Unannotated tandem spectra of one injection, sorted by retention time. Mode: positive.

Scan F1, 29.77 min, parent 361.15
| m/z | rel. int. |
|---|---|
| 235.088 | 45 |
| 263.119 | 80 |
| 277.148 | 33 |
| 305.100 | 999 |
| 306.093 | 68 |
| 307.139 | 97 |
| 319.166 | 101 |
| 343.281 | 197 |

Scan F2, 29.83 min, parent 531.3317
| m/z | rel. int. |
|---|---|
| 419.326 | 98 |
| 473.277 | 51 |
| 475.205 | 999 |
| 485.451 | 30 |
| 495.399 | 44 |
| 512.854 | 36 |
| 513.542 | 278 |
| 514.469 | 50 |

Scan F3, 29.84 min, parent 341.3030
| m/z | rel. int. |
|---|---|
| 81.110 | 244 |
| 83.112 | 144 |
| 97.117 | 357 |
| 109.123 | 261 |
| 111.149 | 202 |
| 123.124 | 224 |
| 137.098 | 155 |
| 151.135 | 75 |
| 153.164 | 35 |
| 179.233 | 36 |
| 249.276 | 140 |
| 267.274 | 603 |
| 285.308 | 999 |
| 305.371 | 34 |
| 323.385 | 282 |

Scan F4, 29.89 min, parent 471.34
| m/z | rel. int. |
|---|---|
| 95.085 | 134 |
| 107.085 | 104 |
| 109.100 | 325 |
| 119.085 | 69 |
| 121.028 | 77 |
| 121.101 | 120 |
| 123.116 | 249 |
| 135.080 | 178 |
| 135.116 | 88 |
| 137.095 | 71 |
| 139.075 | 159 |
| 149.096 | 137 |
| 149.132 | 94 |
| 151.148 | 188 |
| 153.090 | 191 |
| 163.075 | 70 |
| 163.147 | 413 |
| 165.163 | 684 |
| 167.070 | 85 |
| 167.106 | 71 |
| 177.090 | 104 |
| 177.163 | 94 |
| 179.143 | 107 |
| 181.158 | 150 |
| 187.147 | 190 |
| 189.163 | 119 |
| 191.142 | 244 |
| 205.158 | 682 |
| 207.137 | 185 |
| 209.153 | 999 |
| 215.142 | 159 |
| 233.153 | 954 |
| 247.168 | 170 |
| 251.163 | 808 |
| 345.204 | 564 |
| 453.331 | 75 |

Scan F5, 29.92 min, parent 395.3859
| m/z | rel. int. |
|---|---|
| 95.085 | 449 |
| 97.101 | 568 |
| 107.085 | 39 |
| 109.101 | 999 |
| 111.116 | 688 |
| 121.101 | 77 |
| 123.116 | 752 |
| 125.132 | 247 |
| 127.111 | 156 |
| 135.116 | 89 |
| 137.132 | 489 |
| 139.147 | 59 |
| 149.132 | 225 |
| 151.148 | 655 |
| 163.148 | 63 |
| 165.163 | 270 |
| 167.143 | 42 |
| 177.163 | 93 |
| 179.179 | 95 |
| 191.179 | 249 |
| 193.194 | 137 |
| 205.194 | 56 |
| 207.209 | 40 |
| 219.209 | 35 |
| 221.226 | 36 |
| 233.226 | 90 |
| 235.241 | 48 |
| 339.244 | 54 |
| 359.365 | 31 |
| 377.373 | 32 |

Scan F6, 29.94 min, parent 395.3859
| m/z | rel. int. |
|---|---|
| 83.105 | 136 |
| 95.095 | 361 |
| 97.129 | 302 |
| 109.088 | 795 |
| 111.085 | 364 |
| 123.110 | 680 |
| 125.131 | 421 |
| 127.084 | 126 |
| 137.115 | 520 |
| 139.153 | 195 |
| 149.169 | 135 |
| 151.134 | 999 |
| 153.136 | 114 |
| 163.187 | 65 |
| 165.152 | 643 |
| 177.170 | 91 |
| 179.178 | 370 |
| 191.184 | 321 |
| 193.199 | 636 |
| 205.251 | 97 |
| 207.240 | 192 |
| 219.236 | 74 |
| 233.224 | 381 |
| 235.258 | 264 |
| 247.303 | 75 |
| 249.251 | 107 |
| 251.253 | 83 |
| 253.243 | 76 |
| 275.286 | 124 |
| 289.336 | 89 |
| 333.362 | 111 |
| 335.400 | 126 |
| 339.237 | 186 |
| 351.366 | 155 |
| 359.402 | 675 |
| 377.390 | 848 |

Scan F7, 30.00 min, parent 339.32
| m/z | rel. int. |
|---|---|
| 83.033 | 42 |
| 95.088 | 67 |
| 97.094 | 65 |
| 109.099 | 117 |
| 111.138 | 78 |
| 123.137 | 97 |
| 137.180 | 70 |
| 149.132 | 64 |
| 151.139 | 45 |
| 163.195 | 31 |
| 177.138 | 53 |
| 191.205 | 35 |
| 197.234 | 38 |
| 207.252 | 43 |
| 221.179 | 41 |
| 247.275 | 49 |
| 255.216 | 44 |
| 265.318 | 57 |
| 279.301 | 32 |
| 283.207 | 114 |
| 303.338 | 328 |
| 321.350 | 999 |
| 322.377 | 70 |

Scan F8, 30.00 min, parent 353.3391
| m/z | rel. int. |
|---|---|
| 93.069 | 79 |
| 95.085 | 688 |
| 97.064 | 63 |
| 97.101 | 500 |
| 99.080 | 74 |
| 100.075 | 63 |
| 107.085 | 135 |
| 109.101 | 999 |
| 111.044 | 57 |
| 111.116 | 415 |
| 113.096 | 50 |
| 121.101 | 209 |
| 123.116 | 700 |
| 125.096 | 65 |
| 125.132 | 117 |
| 127.111 | 86 |
| 135.116 | 178 |
| 137.095 | 46 |
| 137.132 | 368 |
| 139.076 | 61 |
| 139.111 | 54 |
| 149.059 | 73 |
| 149.132 | 297 |
| 151.148 | 297 |
| 155.118 | 59 |
| 163.148 | 158 |
| 165.163 | 168 |
| 177.163 | 88 |
| 191.178 | 162 |
| 193.195 | 47 |
| 207.212 | 53 |
| 209.078 | 55 |
| 297.183 | 135 |
| 317.315 | 61 |
| 335.342 | 57 |
| 353.337 | 524 |

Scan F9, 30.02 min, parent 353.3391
| m/z | rel. int. |
|---|---|
| 95.134 | 86 |
| 97.099 | 59 |
| 99.114 | 39 |
| 109.111 | 101 |
| 111.088 | 87 |
| 123.115 | 147 |
| 125.128 | 93 |
| 139.091 | 42 |
| 149.076 | 81 |
| 153.101 | 41 |
| 157.190 | 36 |
| 163.166 | 42 |
| 165.202 | 71 |
| 177.145 | 31 |
| 179.107 | 36 |
| 181.153 | 38 |
| 191.195 | 114 |
| 193.128 | 86 |
| 207.210 | 66 |
| 209.209 | 65 |
| 211.230 | 39 |
| 221.198 | 46 |
| 233.276 | 60 |
| 241.291 | 53 |
| 251.221 | 36 |
| 265.314 | 46 |
| 269.272 | 64 |
| 279.227 | 74 |
| 291.334 | 33 |
| 293.178 | 53 |
| 295.253 | 71 |
| 297.197 | 112 |
| 309.374 | 60 |
| 317.268 | 278 |
| 335.297 | 999 |
| 336.352 | 340 |

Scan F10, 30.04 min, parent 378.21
| m/z | rel. int. |
|---|---|
| 99.122 | 103 |
| 109.127 | 90 |
| 115.078 | 119 |
| 123.105 | 180 |
| 139.127 | 42 |
| 140.141 | 38 |
| 141.129 | 76 |
| 150.186 | 41 |
| 157.159 | 49 |
| 171.119 | 44 |
| 192.175 | 42 |
| 210.178 | 37 |
| 226.178 | 42 |
| 247.273 | 36 |
| 252.245 | 56 |
| 266.099 | 75 |
| 276.155 | 43 |
| 292.288 | 87 |
| 294.231 | 137 |
| 296.344 | 66 |
| 320.296 | 40 |
| 321.284 | 175 |
| 322.126 | 391 |
| 325.124 | 49 |
| 333.117 | 62 |
| 335.344 | 52 |
| 342.299 | 88 |
| 343.178 | 91 |
| 344.413 | 53 |
| 346.327 | 55 |
| 350.334 | 92 |
| 360.317 | 999 |
| 361.363 | 656 |
| 363.355 | 37 |
| 368.668 | 80 |
| 369.867 | 80 |

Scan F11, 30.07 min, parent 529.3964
| m/z | rel. int. |
|---|---|
| 211.051 | 89 |
| 267.113 | 194 |
| 361.155 | 81 |
| 417.217 | 999 |
| 473.279 | 912 |

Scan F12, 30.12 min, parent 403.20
| m/z | rel. int. |
|---|---|
| 137.089 | 30 |
| 193.066 | 37 |
| 286.281 | 31 |
| 329.241 | 167 |
| 346.247 | 46 |
| 347.159 | 999 |
| 348.163 | 51 |
| 366.312 | 41 |
| 384.397 | 119 |
| 385.311 | 270 |

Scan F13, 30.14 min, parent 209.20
| m/z | rel. int. |
|---|---|
| 139.102 | 112 |
| 148.979 | 722 |
| 151.073 | 38 |
| 153.099 | 68 |
| 167.024 | 505 |
| 181.236 | 58 |
| 182.214 | 69 |
| 190.034 | 60 |
| 191.090 | 999 |

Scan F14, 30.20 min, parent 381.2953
| m/z | rel. int. |
|---|---|
| 111.141 | 80 |
| 123.109 | 171 |
| 125.161 | 62 |
| 137.149 | 116 |
| 151.192 | 146 |
| 153.183 | 48 |
| 163.183 | 38 |
| 165.193 | 60 |
| 177.191 | 45 |
| 193.174 | 39 |
| 195.226 | 76 |
| 197.216 | 38 |
| 205.221 | 31 |
| 219.122 | 32 |
| 223.277 | 43 |
| 237.234 | 45 |
| 238.277 | 31 |
| 241.272 | 31 |
| 251.182 | 49 |
| 255.221 | 34 |
| 265.320 | 47 |
| 279.348 | 63 |
| 293.276 | 52 |
| 296.351 | 51 |
| 297.330 | 32 |
| 307.381 | 69 |
| 311.295 | 41 |
| 317.386 | 31 |
| 321.397 | 69 |
| 324.328 | 47 |
| 325.265 | 226 |
| 335.327 | 173 |
| 336.383 | 34 |
| 345.376 | 292 |
| 353.435 | 33 |
| 363.301 | 999 |

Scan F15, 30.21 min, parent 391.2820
| m/z | rel. int. |
|---|---|
| 99.127 | 49 |
| 109.073 | 31 |
| 113.085 | 435 |
| 141.124 | 120 |
| 148.996 | 999 |
| 167.114 | 212 |
| 233.089 | 237 |
| 247.116 | 43 |
| 251.259 | 36 |
| 261.070 | 399 |
| 275.163 | 35 |
| 279.121 | 845 |
| 289.150 | 153 |
| 293.296 | 32 |
| 307.289 | 55 |
| 333.340 | 61 |
| 335.276 | 56 |
| 373.366 | 263 |

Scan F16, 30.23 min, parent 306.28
| m/z | rel. int. |
|---|---|
| 71.093 | 70 |
| 95.088 | 61 |
| 99.114 | 35 |
| 125.101 | 59 |
| 127.131 | 50 |
| 136.108 | 71 |
| 150.969 | 45 |
| 154.133 | 41 |
| 164.208 | 127 |
| 171.089 | 49 |
| 175.063 | 43 |
| 176.142 | 155 |
| 179.159 | 390 |
| 180.221 | 329 |
| 190.219 | 66 |
| 206.199 | 59 |
| 208.152 | 81 |
| 212.220 | 62 |
| 219.210 | 142 |
| 232.282 | 44 |
| 234.185 | 44 |
| 235.123 | 56 |
| 243.154 | 119 |
| 246.177 | 38 |
| 249.122 | 47 |
| 250.019 | 37 |
| 251.036 | 545 |
| 259.182 | 40 |
| 262.252 | 61 |
| 265.271 | 53 |
| 270.252 | 55 |
| 271.239 | 72 |
| 277.125 | 47 |
| 278.202 | 84 |
| 288.331 | 999 |
| 289.137 | 535 |

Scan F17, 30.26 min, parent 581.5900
| m/z | rel. int. |
|---|---|
| 199.171 | 31 |
| 227.167 | 584 |
| 228.155 | 77 |
| 255.234 | 49 |
| 283.275 | 32 |
| 284.261 | 163 |
| 298.258 | 999 |
| 371.126 | 38 |
| 507.223 | 37 |
| 521.572 | 33 |
| 523.495 | 34 |
| 525.187 | 84 |
| 526.303 | 41 |
| 563.317 | 84 |
| 564.485 | 69 |
| 572.990 | 37 |

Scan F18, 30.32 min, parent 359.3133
| m/z | rel. int. |
|---|---|
| 149.123 | 30 |
| 191.141 | 181 |
| 275.266 | 31 |
| 303.352 | 46 |
| 341.314 | 999 |
| 342.396 | 125 |

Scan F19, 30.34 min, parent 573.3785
| m/z | rel. int. |
|---|---|
| 286.298 | 78 |
| 287.270 | 136 |
| 367.252 | 32 |
| 460.428 | 31 |
| 461.341 | 182 |
| 499.369 | 38 |
| 513.407 | 31 |
| 515.447 | 97 |
| 516.734 | 38 |
| 517.461 | 99 |
| 531.312 | 31 |
| 537.570 | 34 |
| 555.347 | 999 |
| 556.239 | 108 |
| 564.304 | 39 |

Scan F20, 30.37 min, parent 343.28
| m/z | rel. int. |
|---|---|
| 87.106 | 30 |
| 93.095 | 41 |
| 96.054 | 31 |
| 119.068 | 127 |
| 149.182 | 45 |
| 163.187 | 34 |
| 189.120 | 71 |
| 217.262 | 55 |
| 231.185 | 166 |
| 240.241 | 34 |
| 243.200 | 73 |
| 247.262 | 40 |
| 255.306 | 37 |
| 259.310 | 140 |
| 267.275 | 32 |
| 269.327 | 102 |
| 271.253 | 58 |
| 273.278 | 38 |
| 287.283 | 217 |
| 298.344 | 33 |
| 301.352 | 181 |
| 307.209 | 47 |
| 311.179 | 42 |
| 315.357 | 367 |
| 325.363 | 999 |
| 326.392 | 171 |

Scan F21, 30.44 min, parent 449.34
| m/z | rel. int. |
|---|---|
| 109.145 | 36 |
| 123.146 | 73 |
| 137.148 | 40 |
| 151.175 | 35 |
| 165.185 | 51 |
| 193.188 | 33 |
| 319.232 | 32 |
| 373.445 | 33 |
| 375.374 | 53 |
| 389.345 | 80 |
| 391.321 | 162 |
| 393.209 | 112 |
| 403.374 | 67 |
| 405.357 | 34 |
| 407.364 | 31 |
| 413.386 | 140 |
| 421.519 | 42 |
| 431.384 | 999 |
| 432.367 | 49 |

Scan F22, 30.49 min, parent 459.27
| m/z | rel. int. |
|---|---|
| 197.035 | 123 |
| 291.077 | 544 |
| 346.163 | 95 |
| 347.139 | 999 |
| 402.225 | 129 |
| 403.197 | 635 |
| 403.237 | 270 |

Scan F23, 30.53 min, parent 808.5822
| m/z | rel. int. |
|---|---|
| 171.078 | 64 |
| 199.131 | 714 |
| 227.155 | 999 |
| 255.295 | 248 |
| 487.286 | 40 |
| 623.561 | 149 |
| 790.659 | 70 |
| 791.552 | 450 |

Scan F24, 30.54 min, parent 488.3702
| m/z | rel. int. |
|---|---|
| 107.085 | 40 |
| 109.101 | 74 |
| 121.101 | 53 |
| 123.080 | 58 |
| 123.117 | 35 |
| 135.080 | 166 |
| 135.116 | 64 |
| 137.096 | 41 |
| 139.075 | 52 |
| 149.095 | 166 |
| 149.132 | 76 |
| 151.148 | 40 |
| 153.090 | 54 |
| 153.127 | 50 |
| 163.075 | 68 |
| 163.111 | 41 |
| 163.148 | 131 |
| 165.163 | 84 |
| 173.132 | 37 |
| 177.090 | 97 |
| 177.163 | 42 |
| 181.085 | 88 |
| 187.148 | 109 |
| 191.142 | 190 |
| 195.101 | 51 |
| 195.137 | 125 |
| 205.158 | 528 |
| 207.174 | 37 |
| 209.153 | 223 |
| 215.142 | 134 |
| 219.064 | 50 |
| 233.153 | 999 |
| 251.163 | 945 |
| 345.204 | 147 |
| 453.334 | 77 |
| 471.345 | 44 |

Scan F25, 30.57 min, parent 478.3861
| m/z | rel. int. |
|---|---|
| 102.127 | 958 |
| 108.011 | 352 |
| 109.100 | 536 |
| 112.855 | 374 |
| 167.993 | 847 |
| 283.263 | 999 |
| 301.945 | 336 |
| 311.293 | 700 |
| 332.750 | 385 |
| 375.679 | 421 |
| 460.419 | 484 |

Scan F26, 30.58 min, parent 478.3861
| m/z | rel. int. |
|---|---|
| 123.125 | 33 |
| 137.019 | 35 |
| 213.163 | 35 |
| 305.244 | 43 |
| 348.400 | 47 |
| 391.361 | 105 |
| 404.456 | 30 |
| 405.357 | 39 |
| 415.353 | 72 |
| 418.429 | 59 |
| 419.433 | 54 |
| 421.405 | 30 |
| 422.495 | 69 |
| 423.422 | 72 |
| 431.432 | 39 |
| 432.814 | 32 |
| 443.359 | 85 |
| 450.484 | 41 |
| 460.473 | 757 |
| 461.352 | 999 |

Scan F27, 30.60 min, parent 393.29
| m/z | rel. int. |
|---|---|
| 95.114 | 45 |
| 113.105 | 289 |
| 114.154 | 207 |
| 115.145 | 34 |
| 123.086 | 122 |
| 149.028 | 704 |
| 150.043 | 579 |
| 151.007 | 445 |
| 167.051 | 137 |
| 168.030 | 120 |
| 169.051 | 103 |
| 233.230 | 70 |
| 249.292 | 38 |
| 261.237 | 70 |
| 262.249 | 127 |
| 263.133 | 122 |
| 279.167 | 161 |
| 280.168 | 578 |
| 281.149 | 999 |
| 309.209 | 65 |
| 335.327 | 322 |
| 337.168 | 81 |
| 351.318 | 67 |
| 357.377 | 123 |
| 375.354 | 925 |
| 376.287 | 638 |

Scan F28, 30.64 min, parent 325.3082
| m/z | rel. int. |
|---|---|
| 123.166 | 42 |
| 135.096 | 34 |
| 157.175 | 47 |
| 171.179 | 59 |
| 181.206 | 41 |
| 185.137 | 54 |
| 199.150 | 122 |
| 213.256 | 98 |
| 223.202 | 36 |
| 227.208 | 119 |
| 241.275 | 139 |
| 265.173 | 32 |
| 267.301 | 40 |
| 269.314 | 166 |
| 280.232 | 32 |
| 283.324 | 33 |
| 289.283 | 153 |
| 307.336 | 999 |
| 308.190 | 50 |

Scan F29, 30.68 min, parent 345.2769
| m/z | rel. int. |
|---|---|
| 149.059 | 17 |
| 173.095 | 47 |
| 177.090 | 14 |
| 201.127 | 371 |
| 219.137 | 35 |
| 243.174 | 19 |
| 289.098 | 49 |
| 345.278 | 999 |

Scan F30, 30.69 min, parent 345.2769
| m/z | rel. int. |
|---|---|
| 149.107 | 41 |
| 173.139 | 59 |
| 201.140 | 999 |
| 205.206 | 35 |
| 217.207 | 39 |
| 219.129 | 108 |
| 233.163 | 56 |
| 243.225 | 81 |
| 251.262 | 86 |
| 289.137 | 148 |
| 327.315 | 98 |

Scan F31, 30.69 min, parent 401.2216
| m/z | rel. int. |
|---|---|
| 289.098 | 14 |
| 311.293 | 13 |
| 345.160 | 245 |
| 365.319 | 14 |
| 383.329 | 30 |
| 401.222 | 999 |

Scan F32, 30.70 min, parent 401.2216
| m/z | rel. int. |
|---|---|
| 289.065 | 33 |
| 311.310 | 57 |
| 345.179 | 999 |
| 346.093 | 40 |
| 355.269 | 35 |
| 365.301 | 160 |
| 383.325 | 290 |

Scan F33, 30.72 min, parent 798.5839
| m/z | rel. int. |
|---|---|
| 184.128 | 165 |
| 283.355 | 126 |
| 339.386 | 76 |
| 342.275 | 211 |
| 459.374 | 999 |
| 460.391 | 870 |
| 461.415 | 157 |
| 489.422 | 200 |
| 495.816 | 96 |
| 512.558 | 79 |
| 515.461 | 540 |
| 522.319 | 94 |
| 567.432 | 113 |
| 609.496 | 101 |
| 613.600 | 503 |
| 640.774 | 85 |
| 657.724 | 102 |
| 669.098 | 161 |
| 674.546 | 83 |
| 686.839 | 106 |
| 689.540 | 82 |
| 711.659 | 194 |
| 724.613 | 103 |
| 735.798 | 102 |
| 738.662 | 94 |
| 739.801 | 148 |
| 740.794 | 254 |
| 762.800 | 212 |
| 763.758 | 141 |
| 766.750 | 134 |
| 772.845 | 77 |
| 779.899 | 125 |
| 780.666 | 909 |
| 781.644 | 597 |
| 782.319 | 103 |
| 787.232 | 170 |

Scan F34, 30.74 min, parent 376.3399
| m/z | rel. int. |
|---|---|
| 99.098 | 64 |
| 111.129 | 38 |
| 123.006 | 78 |
| 125.135 | 32 |
| 151.031 | 95 |
| 188.945 | 39 |
| 205.112 | 33 |
| 209.215 | 38 |
| 250.157 | 35 |
| 264.266 | 32 |
| 265.190 | 97 |
| 292.192 | 84 |
| 293.182 | 130 |
| 294.255 | 47 |
| 300.120 | 30 |
| 302.195 | 63 |
| 313.247 | 58 |
| 321.165 | 869 |
| 331.109 | 62 |
| 340.154 | 33 |
| 341.314 | 111 |
| 346.424 | 39 |
| 358.301 | 367 |
| 359.287 | 999 |
| 359.910 | 40 |

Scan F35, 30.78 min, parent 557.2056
| m/z | rel. int. |
|---|---|
| 339.984 | 107 |
| 501.316 | 96 |
| 538.489 | 42 |
| 539.987 | 999 |

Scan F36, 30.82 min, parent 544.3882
| m/z | rel. int. |
|---|---|
| 154.072 | 41 |
| 173.155 | 37 |
| 299.161 | 47 |
| 339.188 | 32 |
| 355.328 | 72 |
| 371.254 | 30 |
| 389.419 | 43 |
| 390.393 | 116 |
| 411.326 | 41 |
| 431.408 | 129 |
| 432.232 | 106 |
| 439.384 | 90 |
| 457.230 | 540 |
| 470.393 | 54 |
| 481.397 | 52 |
| 484.172 | 48 |
| 486.481 | 70 |
| 487.367 | 162 |
| 488.302 | 999 |
| 497.393 | 55 |
| 498.321 | 31 |
| 499.448 | 56 |
| 500.339 | 39 |
| 501.347 | 33 |
| 508.386 | 123 |
| 509.439 | 134 |
| 514.473 | 39 |
| 516.367 | 36 |
| 525.436 | 55 |
| 526.406 | 791 |
| 527.365 | 372 |
| 529.398 | 37 |

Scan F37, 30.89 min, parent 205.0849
| m/z | rel. int. |
|---|---|
| 123.160 | 31 |
| 149.037 | 999 |
| 177.221 | 57 |
| 187.187 | 94 |

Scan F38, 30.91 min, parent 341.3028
| m/z | rel. int. |
|---|---|
| 83.108 | 155 |
| 95.117 | 331 |
| 109.112 | 310 |
| 111.127 | 224 |
| 123.123 | 233 |
| 125.125 | 53 |
| 137.163 | 153 |
| 153.202 | 41 |
| 155.188 | 51 |
| 170.169 | 58 |
| 215.236 | 31 |
| 249.309 | 141 |
| 267.262 | 521 |
| 285.320 | 999 |

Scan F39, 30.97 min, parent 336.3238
| m/z | rel. int. |
|---|---|
| 95.085 | 69 |
| 97.100 | 90 |
| 98.096 | 24 |
| 109.101 | 78 |
| 111.116 | 69 |
| 114.091 | 24 |
| 121.101 | 34 |
| 123.116 | 54 |
| 125.132 | 20 |
| 128.107 | 28 |
| 133.101 | 34 |
| 135.116 | 47 |
| 137.132 | 24 |
| 142.122 | 25 |
| 147.116 | 26 |
| 149.132 | 40 |
| 150.127 | 20 |
| 151.147 | 23 |
| 152.143 | 22 |
| 156.138 | 26 |
| 161.131 | 32 |
| 163.147 | 22 |
| 165.163 | 19 |
| 170.153 | 21 |
| 175.148 | 27 |
| 177.163 | 20 |
| 178.159 | 23 |
| 180.174 | 20 |
| 189.163 | 22 |
| 205.195 | 25 |
| 212.200 | 21 |
| 226.216 | 21 |
| 301.288 | 182 |
| 318.313 | 37 |
| 319.298 | 347 |
| 336.325 | 999 |

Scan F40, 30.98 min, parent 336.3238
| m/z | rel. int. |
|---|---|
| 170.173 | 31 |
| 184.223 | 31 |
| 198.226 | 49 |
| 212.268 | 36 |
| 224.185 | 35 |
| 238.257 | 40 |
| 240.297 | 70 |
| 252.287 | 39 |
| 254.243 | 35 |
| 266.200 | 34 |
| 280.248 | 44 |
| 301.285 | 327 |
| 318.364 | 164 |
| 319.329 | 999 |

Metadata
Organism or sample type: Homo sapiens
Instrument: LTQ Orbitrap Velos
Time: 0 h
Method: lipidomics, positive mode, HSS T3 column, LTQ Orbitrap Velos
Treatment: mock infection
Extract: MPLEx chloroform phase (lipids)
Material: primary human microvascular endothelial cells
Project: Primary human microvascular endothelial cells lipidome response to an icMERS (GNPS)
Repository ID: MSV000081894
